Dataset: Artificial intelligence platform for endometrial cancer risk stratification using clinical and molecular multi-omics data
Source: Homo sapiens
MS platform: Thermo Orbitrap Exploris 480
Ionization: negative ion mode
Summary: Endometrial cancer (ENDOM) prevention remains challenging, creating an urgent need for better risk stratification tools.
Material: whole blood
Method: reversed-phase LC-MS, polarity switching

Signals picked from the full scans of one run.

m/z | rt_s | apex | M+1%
521.348 | 495 | 4.4e6 | 27
528.273 | 495 | 3.3e6 | 26
1059.661 | 495 | 1.6e6 | 55
600.204 | 495 | 1.3e6 | -
241.217 | 495 | 1.1e6 | -
543.305 | 495 | 1.0e6 | -
515.296 | 495 | 9.1e5 | -
565.375 | 495 | 7.4e5 | -
554.325 | 495 | 4.7e6 | 38
543.390 | 495 | 4.5e6 | 30
395.280 | 495 | 1.5e6 | -
582.281 | 495 | 1.5e6 | -
189.128 | 495 | 1.3e6 | -
766.501 | 495 | 1.1e6 | -
526.315 | 495 | 8.3e5 | -
433.296 | 496 | 3.9e6 | 31
512.960 | 496 | 2.5e6 | -
203.180 | 496 | 2.3e6 | -
968.586 | 496 | 2.2e6 | 76
480.340 | 496 | 2.0e6 | -
512.249 | 496 | 1.4e6 | -
595.384 | 496 | 1.2e6 | -
661.352 | 496 | 9.4e5 | -
425.291 | 496 | 9.2e5 | -
317.212 | 496 | 7.4e5 | -
636.261 | 496 | 6.6e5 | -
293.249 | 497 | 2.8e6 | -
357.265 | 497 | 2.2e6 | 25
251.238 | 497 | 1.2e6 | -
585.255 | 497 | 8.9e5 | -
171.103 | 497 | 6.2e5 | -
277.166 | 497 | 6.1e6 | -
116.928 | 497 | 5.6e6 | -
115.076 | 497 | 4.3e6 | -
235.170 | 497 | 2.9e6 | -
196.038 | 497 | 9.8e5 | -
321.244 | 497 | 8.3e5 | -
161.914 | 497 | 8.3e5 | -
607.457 | 497 | 7.8e5 | -
288.619 | 497 | 7.0e5 | -
